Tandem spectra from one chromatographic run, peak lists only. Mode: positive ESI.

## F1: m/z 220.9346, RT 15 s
90.9768 [100] 104.9924 [25] 203.0536 [20] 80.9480 [17] 82.9451 [15] 177.0611 [10] 160.0543 [4] 178.0650 [4] 87.9773 [3] 92.9811 [3] 134.0193 [3] 191.0405 [3] 62.9823 [3] 159.0502 [3]

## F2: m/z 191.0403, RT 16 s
191.0404 [100] 173.0299 [20] 62.9822 [4]

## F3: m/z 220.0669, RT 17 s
177.0612 [100] 220.0667 [86] 162.0502 [36] 159.0507 [29] 87.9771 [18] 203.0416 [15] 104.9924 [7] 62.9822 [7] 82.9453 [6] 80.9480 [5] 91.9798 [4] 160.0539 [4] 202.0706 [4] 97.0287 [4] 205.8550 [4] 178.0641 [4] 88.0396 [4] 86.9930 [3]

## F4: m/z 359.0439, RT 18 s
359.0442 [100] 269.0486 [43] 287.0595 [17] 199.9906 [15] 301.0384 [12] 204.0245 [11] 191.0408 [11] 132.0032 [8] 80.9480 [8] 255.0336 [8] 62.9822 [7] 257.0491 [6] 138.0526 [4] 146.0187 [4] 315.0544 [4] 134.0189 [3] 160.0346 [3] 300.9819 [3]

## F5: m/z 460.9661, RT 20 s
403.0086 [100] 234.9821 [22] 80.9480 [19] 434.8916 [8] 386.9691 [7]

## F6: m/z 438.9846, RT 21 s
403.0080 [100] 80.9480 [20] 381.0263 [11] 82.9451 [10] 191.0404 [8] 147.0025 [8] 344.8838 [6] 154.9692 [6] 191.0775 [5] 62.9821 [5] 149.0184 [4] 206.8905 [4] 57.9512 [3]

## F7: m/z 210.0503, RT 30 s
210.0504 [100] 169.0356 [16] 186.9646 [10] 95.0684 [6] 69.0368 [4] 106.0445 [4] 65.9524 [4]

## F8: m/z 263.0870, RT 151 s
62.9822 [100] 263.0875 [38] 231.0610 [34] 199.0288 [12] 181.0171 [7] 205.0823 [6] 249.0716 [6] 245.0760 [6] 213.0522 [5] 64.9779 [5] 54.9729 [3]

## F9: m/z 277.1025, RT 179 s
277.1024 [100] 209.0404 [12] 230.9568 [10] 212.9461 [8] 219.0607 [6] 149.0547 [6] 191.0305 [5] 84.9597 [4] 244.8705 [4] 136.8890 [3] 52.9461 [3]

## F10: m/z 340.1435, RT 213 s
317.1276 [100] 299.1172 [33] 231.0548 [27] 213.0445 [13] 249.0646 [9] 197.1023 [6] 90.9868 [6] 97.9375 [6]

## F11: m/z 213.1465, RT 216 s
213.1460 [100] 84.9598 [25] 88.0760 [10] 102.9706 [4] 112.8788 [4] 59.9485 [3] 56.9786 [3]

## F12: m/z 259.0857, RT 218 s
259.0851 [100] 227.0592 [17] 241.0737 [10] 194.9414 [9] 169.8036 [9] 97.9468 [7] 61.9525 [6]

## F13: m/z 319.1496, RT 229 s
319.1497 [100] 251.0874 [29] 233.0767 [18] 223.0927 [5] 215.0658 [5] 317.1541 [2] 249.0918 [2] 233.0549 [1] 274.1062 [1] 169.1607 [1] 167.8652 [1] 60.9119 [1] 159.7967 [1] 138.8222 [1] 81.9563 [1] 168.1546 [1]

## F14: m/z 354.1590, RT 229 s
331.1431 [100] 313.1325 [45] 245.0698 [38] 263.0804 [18] 227.0591 [17] 354.1590 [3] 171.0327 [2]

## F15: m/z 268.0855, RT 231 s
245.0698 [100] 263.0804 [53] 227.0591 [48] 189.0433 [6] 171.0329 [5] 209.0484 [5] 268.0857 [2]

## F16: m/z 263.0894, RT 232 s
263.0895 [100] 245.0720 [19] 64.9779 [8] 217.0758 [7] 199.0634 [7]

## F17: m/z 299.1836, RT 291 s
299.1832 [100] 253.1780 [11] 271.1436 [7] 210.8638 [7] 73.9159 [6] 73.0069 [6] 119.9837 [5] 59.8951 [5]

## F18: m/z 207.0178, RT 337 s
115.9641 [100] 133.9747 [42] 184.0017 [18] 165.9910 [9] 116.9721 [5] 156.9908 [5]

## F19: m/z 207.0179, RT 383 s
115.9642 [100] 133.9747 [43] 184.0017 [19] 165.9912 [9] 116.9720 [5] 156.9907 [5]

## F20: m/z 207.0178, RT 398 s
115.9642 [100] 133.9747 [42] 184.0017 [18] 165.9911 [8] 116.9720 [5] 156.9907 [5]

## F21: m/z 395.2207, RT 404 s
331.1779 [100] 349.1886 [81] 189.0059 [73] 174.9901 [65] 173.0109 [53] 313.1672 [44] 177.0057 [40] 116.9718 [36] 158.9954 [29] 203.0214 [27] 187.0265 [24] 199.0266 [22] 116.9846 [21] 145.0159 [21] 131.0006 [20] 367.2004 [19] 185.0109 [18] 157.0162 [14]

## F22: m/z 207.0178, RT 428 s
115.9641 [100] 133.9747 [44] 184.0016 [19] 165.9911 [8] 116.9718 [5] 156.9907 [4] 142.9749 [2]

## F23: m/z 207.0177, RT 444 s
115.9641 [100] 133.9747 [40] 184.0016 [17] 165.9909 [7] 156.9906 [4] 116.9720 [4] 165.1136 [2] 138.9802 [2]

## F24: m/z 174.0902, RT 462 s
174.0903 [100] 133.0634 [30] 92.0370 [13] 120.1121 [4] 103.0719 [3]

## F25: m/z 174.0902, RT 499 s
174.0902 [100] 133.0638 [42] 92.0369 [12] 131.1388 [5] 138.8559 [5] 78.9058 [5]

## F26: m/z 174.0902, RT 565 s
174.0903 [100] 133.0634 [31] 92.0368 [10] 162.1030 [5] 144.0147 [5] 80.1153 [5]

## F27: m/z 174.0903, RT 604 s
174.0904 [100] 133.0634 [47] 92.0370 [21] 147.0786 [8] 106.0529 [6] 132.0570 [5] 65.9576 [3]

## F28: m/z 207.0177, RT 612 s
115.9642 [100] 133.9747 [42] 184.0017 [18] 165.9911 [9] 116.9719 [5] 156.9908 [5] 165.1137 [2]

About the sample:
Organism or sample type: Homo sapiens
Instrument: Q Exactive
Study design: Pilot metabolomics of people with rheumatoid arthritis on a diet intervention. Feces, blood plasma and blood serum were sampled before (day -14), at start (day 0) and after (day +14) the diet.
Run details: material: blood serum; clinical group: rheumatoid arthritis; time: day 0 of diet; treatment: Rox diet
Study: Pilot Data - Human Rheumatoid arthritis
